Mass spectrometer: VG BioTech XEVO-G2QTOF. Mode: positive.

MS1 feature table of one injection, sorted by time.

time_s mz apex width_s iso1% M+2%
346 548.196 5.2e2 1 - -
346 395.331 7.8e2 2 - -
346 676.243 8.0e2 2 31 -
346 548.204 6.3e2 2 - -
346 255.209 4.4e2 0 - -
346 717.307 8.6e2 2 36 -
346 673.223 5.3e2 3 - -
346 577.207 4.5e2 2 - -
346 483.242 7.4e2 1 - -
346 643.391 4.3e2 0 - -
346 547.186 7.5e2 1 - -
347 431.220 7.3e2 2 - -
347 692.225 1.2e3 2 - -
347 431.225 7.7e2 1 - -
347 467.202 4.2e2 3 - -
347 158.961 8.1e2 3 - -
347 574.252 4.3e2 1 - -
347 579.191 6.1e2 2 - -
347 547.205 1.2e3 1 - -
347 483.231 5.1e2 2 - -
347 672.186 4.3e2 1 - -
348 493.188 7.7e2 2 33 -
348 449.232 6.2e2 2 - -
348 606.231 5.6e2 1 - -
348 546.235 4.7e2 1 - -
348 672.204 1.2e3 1 - -
348 691.207 1.1e3 1 - -
348 449.221 5.5e2 1 - -
348 158.001 4.4e2 2 - -
348 692.228 6.1e2 1 - -
348 672.222 8.3e2 1 - -
348 614.226 4.2e2 2 - -
348 632.293 8.4e2 1 - -
349 493.182 7.3e2 1 - -
349 512.207 8.5e2 1 - -
349 547.191 7.2e2 1 - -
349 530.214 7.0e2 1 - -
349 485.202 5.6e2 0 - -
349 621.171 4.2e2 1 - -
349 1139.357 5.9e2 1 - -
349 621.190 5.1e2 1 49 -
349 674.212 1.3e3 1 - -
349 449.225 5.3e2 1 - -
349 541.224 4.3e2 1 - -
350 563.195 7.0e2 1 - -
350 621.183 7.5e2 2 - -
350 651.189 5.4e2 1 - -
350 690.202 4.7e2 1 - -
350 530.214 1.3e3 1 - -
350 639.194 1.4e3 2 - -
350 531.221 8.8e2 1 - -
350 612.154 5.6e2 1 - -
350 1218.347 5.0e2 1 - -
350 747.151 4.9e2 1 - -
350 509.170 7.9e2 1 - -
351 1120.316 5.7e2 1 58 15
351 493.176 5.5e2 1 - -
351 485.193 5.2e2 1 - -
351 513.204 7.2e2 1 - -
351 1039.389 9.1e2 1 - -
351 1217.292 5.8e2 1 - -
351 598.211 5.8e2 1 - -
351 532.208 5.4e2 2 - -
351 649.305 4.7e2 1 - -
351 640.198 4.4e2 3 27 -
351 1217.335 1.1e3 1 - -
351 618.274 5.6e2 1 29 -
351 598.202 6.6e2 1 - -
351 523.214 4.8e2 1 - -
351 563.195 1.1e3 3 - -
351 527.193 6.9e2 2 - -
351 630.275 6.7e2 2 - -
352 1121.342 5.3e2 2 - -
352 631.392 7.5e2 0 - -
352 915.455 4.7e2 1 - -
352 649.290 8.2e2 2 - -
352 498.240 5.7e2 3 - -
352 618.283 5.6e2 1 - -
352 513.196 5.1e2 1 - -
352 493.185 1.4e3 2 - -
352 1039.400 1.2e3 3 - -
352 221.188 4.7e2 1 - -
352 365.321 5.7e2 2 - -
352 1040.418 4.8e2 1 - -
352 649.279 6.7e2 2 48 -
352 747.149 4.8e2 1 - -
352 513.212 8.3e2 1 19 -
352 1022.387 7.7e2 2 - -
352 631.385 7.0e2 2 - -
352 465.193 4.7e2 2 - -
352 618.275 4.6e2 1 - -
352 1218.325 9.4e2 4 - -
352 459.166 9.0e2 4 - -
352 631.398 5.8e2 1 - -
353 649.300 5.0e2 1 - -
353 494.185 4.5e2 1 - -
353 513.190 4.4e2 1 - -
353 531.221 7.9e2 1 34 -
353 612.266 5.4e2 2 - -
353 1021.386 1.3e3 3 - -
